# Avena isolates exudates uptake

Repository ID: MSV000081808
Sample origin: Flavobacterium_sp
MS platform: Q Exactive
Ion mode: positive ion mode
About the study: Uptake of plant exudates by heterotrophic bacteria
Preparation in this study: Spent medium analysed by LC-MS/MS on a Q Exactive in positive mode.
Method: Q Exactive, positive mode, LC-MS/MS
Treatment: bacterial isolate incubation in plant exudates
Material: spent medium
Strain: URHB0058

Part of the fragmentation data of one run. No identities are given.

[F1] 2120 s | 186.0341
(51.001, 5)
(56.029, 5)
(69.995, 6)
(70.093, 5)
(83.087, 10)
(88.022, 83)
(113.926, 6)
(147.892, 6)
(163.019, 100)
(181.029, 57)

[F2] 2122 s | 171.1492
(72.045, 51)
(83.086, 6)
(89.072, 100)
(133.958, 4)
(171.150, 86)

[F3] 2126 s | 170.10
(53.224, 7)
(57.381, 6)
(59.191, 7)
(72.045, 57)
(89.072, 98)
(121.210, 7)
(170.097, 100)

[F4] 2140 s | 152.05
(58.066, 25)
(59.074, 31)
(60.896, 2)
(97.049, 3)
(129.966, 2)
(152.048, 100)

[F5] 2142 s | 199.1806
(69.071, 22)
(71.063, 3)
(74.097, 100)
(95.061, 6)
(100.077, 21)
(111.117, 27)
(199.182, 26)

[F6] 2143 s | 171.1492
(55.055, 3)
(72.045, 51)
(83.086, 16)
(89.072, 100)
(171.150, 93)

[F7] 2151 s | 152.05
(57.041, 2)
(58.066, 23)
(59.074, 30)
(90.049, 2)
(147.956, 3)
(152.048, 100)

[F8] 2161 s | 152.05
(58.066, 28)
(59.074, 36)
(72.913, 2)
(152.048, 100)

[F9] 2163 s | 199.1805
(69.071, 23)
(72.045, 7)
(74.097, 100)
(95.061, 5)
(100.077, 25)
(111.117, 22)
(133.892, 4)
(175.985, 7)
(184.800, 5)
(199.181, 26)

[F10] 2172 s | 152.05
(58.066, 38)
(59.074, 39)
(78.108, 3)
(152.048, 100)

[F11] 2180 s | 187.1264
(83.086, 13)
(88.022, 100)
(163.018, 5)
(187.127, 45)

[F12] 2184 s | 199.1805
(69.071, 26)
(74.097, 100)
(100.076, 29)
(111.117, 28)
(199.181, 20)

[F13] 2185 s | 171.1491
(65.048, 3)
(72.045, 52)
(83.086, 6)
(89.072, 100)
(171.149, 96)

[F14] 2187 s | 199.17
(69.071, 30)
(74.097, 100)
(100.076, 23)
(111.118, 29)

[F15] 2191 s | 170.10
(72.046, 53)
(83.086, 7)
(89.072, 82)
(170.097, 100)

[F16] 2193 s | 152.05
(58.066, 28)
(59.074, 37)
(134.879, 4)
(152.048, 100)

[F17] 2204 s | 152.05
(58.066, 23)
(59.074, 32)
(77.011, 2)
(78.870, 3)
(147.854, 3)
(152.048, 100)

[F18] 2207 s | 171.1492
(72.045, 48)
(83.086, 7)
(89.072, 100)
(92.920, 4)
(171.150, 83)

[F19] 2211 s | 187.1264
(51.172, 3)
(75.704, 3)
(83.086, 13)
(88.022, 100)
(101.275, 3)
(103.807, 3)
(116.161, 3)
(119.752, 3)
(139.317, 3)
(187.127, 33)

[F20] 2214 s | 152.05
(58.044, 3)
(58.066, 30)
(59.074, 33)
(128.949, 3)
(152.048, 100)

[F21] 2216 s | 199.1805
(69.071, 26)
(74.097, 100)
(100.077, 27)
(111.118, 20)
(199.181, 27)

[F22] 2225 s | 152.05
(58.066, 27)
(59.074, 37)
(76.108, 3)
(152.048, 100)

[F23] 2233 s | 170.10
(72.045, 41)
(89.072, 59)
(96.096, 6)
(102.966, 6)
(170.097, 100)

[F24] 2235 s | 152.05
(58.066, 24)
(59.074, 25)
(96.130, 3)
(152.048, 100)

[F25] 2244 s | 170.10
(61.945, 5)
(72.045, 40)
(89.072, 61)
(92.050, 8)
(170.097, 100)

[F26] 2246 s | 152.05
(58.066, 22)
(59.074, 21)
(74.032, 3)
(137.990, 3)
(147.071, 4)
(152.048, 100)

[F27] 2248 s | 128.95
(55.055, 13)
(62.983, 14)
(69.071, 13)
(83.086, 7)
(105.026, 6)
(128.954, 100)

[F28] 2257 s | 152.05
(58.066, 29)
(59.074, 44)
(97.982, 3)
(109.985, 3)
(152.048, 100)

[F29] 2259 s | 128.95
(55.055, 32)
(62.983, 100)
(83.087, 25)

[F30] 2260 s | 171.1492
(72.045, 42)
(83.087, 4)
(89.072, 100)
(92.050, 4)
(171.150, 83)

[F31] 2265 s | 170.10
(51.895, 5)
(72.045, 34)
(89.072, 81)
(134.129, 6)
(170.097, 100)

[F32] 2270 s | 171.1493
(72.045, 58)
(89.072, 100)
(119.918, 4)
(171.150, 82)

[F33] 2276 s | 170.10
(72.045, 28)
(89.072, 71)
(92.050, 5)
(126.966, 5)
(170.097, 100)

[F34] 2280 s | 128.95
(55.055, 11)
(62.983, 35)
(69.993, 7)
(101.060, 7)
(128.954, 100)

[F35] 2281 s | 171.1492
(72.045, 60)
(83.086, 9)
(89.072, 100)
(138.010, 5)
(171.150, 80)

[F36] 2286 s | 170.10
(72.045, 30)
(89.072, 67)
(92.050, 7)
(170.097, 100)

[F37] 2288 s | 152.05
(58.066, 29)
(59.074, 37)
(61.905, 3)
(83.925, 3)
(91.942, 4)
(152.048, 100)

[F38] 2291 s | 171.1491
(72.045, 44)
(83.087, 6)
(85.923, 4)
(89.072, 100)
(171.150, 95)

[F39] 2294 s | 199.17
(69.071, 32)
(74.097, 100)
(100.076, 25)
(111.118, 39)

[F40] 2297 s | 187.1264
(83.086, 19)
(88.022, 100)
(176.808, 4)
(187.127, 29)

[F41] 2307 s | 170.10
(61.896, 5)
(72.045, 21)
(89.072, 51)
(114.883, 5)
(170.097, 100)

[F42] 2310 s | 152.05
(58.066, 24)
(59.074, 26)
(65.049, 3)
(66.038, 3)
(152.048, 100)

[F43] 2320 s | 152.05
(52.907, 3)
(58.066, 24)
(59.074, 33)
(100.024, 3)
(109.065, 4)
(146.822, 3)
(149.842, 3)
(152.048, 100)

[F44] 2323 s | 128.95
(55.055, 13)
(58.417, 5)
(62.983, 43)
(78.605, 6)
(86.761, 6)
(100.673, 6)
(106.584, 7)
(112.213, 6)
(114.238, 6)
(128.954, 100)

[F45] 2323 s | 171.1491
(72.045, 69)
(83.087, 5)
(89.072, 96)
(124.994, 4)
(171.149, 100)

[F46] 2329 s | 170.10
(72.045, 31)
(83.086, 7)
(85.883, 5)
(89.072, 65)
(170.097, 100)

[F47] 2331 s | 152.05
(58.066, 25)
(59.074, 32)
(83.050, 3)
(89.046, 3)
(152.048, 100)

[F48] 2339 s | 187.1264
(58.251, 3)
(60.858, 3)
(66.738, 4)
(83.087, 14)
(88.022, 100)
(135.227, 4)
(187.127, 47)

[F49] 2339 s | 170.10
(72.045, 26)
(89.072, 59)
(119.864, 6)
(170.097, 100)

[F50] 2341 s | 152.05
(58.066, 30)
(59.074, 32)
(85.917, 3)
(152.048, 100)

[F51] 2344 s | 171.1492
(70.011, 3)
(72.045, 53)
(83.087, 8)
(89.072, 100)
(171.150, 83)
